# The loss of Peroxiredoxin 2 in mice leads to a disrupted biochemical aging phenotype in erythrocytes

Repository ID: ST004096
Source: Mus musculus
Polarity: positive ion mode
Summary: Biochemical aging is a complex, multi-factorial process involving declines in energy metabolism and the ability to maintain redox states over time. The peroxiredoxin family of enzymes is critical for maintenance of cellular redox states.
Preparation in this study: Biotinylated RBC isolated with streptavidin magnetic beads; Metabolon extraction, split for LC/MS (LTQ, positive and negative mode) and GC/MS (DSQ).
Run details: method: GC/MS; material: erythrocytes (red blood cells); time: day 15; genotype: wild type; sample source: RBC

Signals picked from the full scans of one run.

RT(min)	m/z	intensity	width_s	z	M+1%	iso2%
17.36	135.2	1.0e5	6	-	-	-
17.36	295.2	7.4e4	3	-	-	-
17.37	280.4	1.6e5	3	-	-	-
17.37	311.6	7.8e4	1	-	-	-
17.37	163.0	7.2e4	1	-	-	-
17.37	129.2	6.6e4	1	-	-	-
17.37	135.0	9.6e4	7	-	-	-
17.37	323.1	6.4e4	1	-	-	-
17.38	95.3	9.0e4	2	-	-	-
17.38	356.1	8.8e4	2	-	-	-
17.38	401.0	7.1e4	2	-	-	-
17.39	311.3	2.6e5	2	1	31	22
17.39	177.0	1.3e5	5	-	-	-
17.39	71.2	6.8e4	4	-	-	-
17.39	118.9	9.2e4	4	-	-	-
17.39	128.9	6.9e4	3	-	-	-
17.39	129.3	7.2e4	2	-	-	-
17.39	115.0	7.1e4	1	-	-	-
17.40	310.9	1.1e5	3	-	-	-
17.40	146.1	9.4e4	2	-	-	-
17.40	203.9	7.6e4	5	-	-	-
17.40	268.2	6.8e4	4	-	-	-
17.40	324.0	8.0e4	2	-	-	-
17.40	194.4	7.1e4	1	-	-	-
17.41	193.1	2.5e5	28	-	-	-
17.41	253.1	7.7e4	1	-	-	-
17.41	357.2	6.2e4	2	-	-	-
17.41	294.8	6.9e4	1	-	-	-
17.41	132.6	1.8e5	2	-	-	-
17.41	401.1	1.2e5	1	-	-	-
17.41	203.2	6.9e4	3	-	-	-
17.41	266.1	6.0e4	2	-	-	-
17.42	205.4	1.5e5	3	-	-	-
17.42	131.1	7.2e4	3	-	-	-
17.42	239.2	5.9e4	2	-	-	-
17.43	97.1	1.0e5	1	-	-	-
17.43	279.2	6.5e4	4	-	-	-
17.44	278.8	6.5e4	3	-	-	-
17.44	210.1	8.6e4	4	-	-	-
17.44	340.4	1.2e5	3	-	-	-
17.44	55.1	9.6e4	1	-	-	-
17.45	95.5	1.6e5	5	-	-	-
17.45	195.2	6.4e4	1	-	-	-
17.45	279.9	8.5e4	3	-	-	-
17.45	253.1	6.5e4	2	-	-	-
17.45	250.1	6.1e4	1	-	-	-
17.45	85.0	6.0e4	1	-	-	-
17.46	416.1	6.4e4	3	-	-	-
17.46	324.3	6.1e4	1	-	-	-
17.47	72.3	2.0e5	6	-	-	-
17.47	401.1	1.1e5	2	-	-	-
17.47	338.9	6.4e4	1	-	-	-
17.47	130.7	6.2e4	3	-	-	-
17.48	220.6	1.1e5	2	-	-	-
17.48	265.3	1.1e5	4	-	-	-
17.49	265.0	1.4e5	3	-	-	-
17.49	342.9	9.3e4	4	-	-	-
17.49	430.9	6.2e4	1	-	-	-
17.49	146.4	1.1e5	2	-	-	-
17.49	325.7	7.0e4	3	-	-	-
17.49	163.2	6.9e4	2	-	-	-
17.50	354.9	1.2e5	2	-	-	-
17.50	59.1	9.6e4	3	-	-	-
17.50	326.1	8.0e4	3	-	-	-
17.50	218.7	6.6e4	1	-	-	-
17.51	197.2	7.3e4	4	-	-	-
17.51	134.8	6.6e4	2	-	-	-
17.51	69.0	6.2e4	3	-	-	-
17.51	431.2	1.2e5	1	-	-	-
17.51	165.1	6.9e4	4	-	-	-
17.52	266.1	8.4e4	2	-	-	-
17.52	430.2	7.4e4	3	-	-	-
17.52	77.1	7.1e4	2	-	-	-
17.53	327.0	1.7e5	9	-	-	-
17.53	96.8	1.2e5	2	-	-	-
17.53	205.1	1.2e5	2	-	-	-
17.53	204.2	9.1e4	1	-	-	-
17.53	81.7	5.9e4	1	-	-	-
17.53	129.0	6.1e4	2	-	-	-
17.54	197.2	7.3e4	1	-	-	-
17.54	163.1	7.4e4	2	-	-	-
17.54	57.2	6.9e4	4	-	-	-
17.54	253.1	6.3e4	3	-	-	-
17.54	219.1	6.6e4	3	-	-	-
17.55	428.9	7.4e4	3	-	-	-
17.55	151.0	6.6e4	2	-	-	-
17.55	206.0	2.0e5	4	-	-	-
17.56	429.2	1.8e5	5	-	-	-
17.56	195.1	5.9e4	4	1	20	-
17.56	145.8	5.9e4	6	-	-	-
17.57	135.1	1.1e5	2	-	-	-
17.57	146.5	2.2e5	3	-	-	-
17.57	132.2	8.5e4	2	-	-	-
17.58	134.0	7.7e4	2	-	-	-
17.58	401.2	7.4e4	1	-	-	-
17.58	176.2	7.0e4	1	-	-	-
17.58	71.2	6.7e4	7	-	-	-
17.58	223.2	6.0e4	1	-	-	-
17.59	205.5	1.7e5	3	-	-	-
17.59	266.6	9.8e4	1	-	-	-
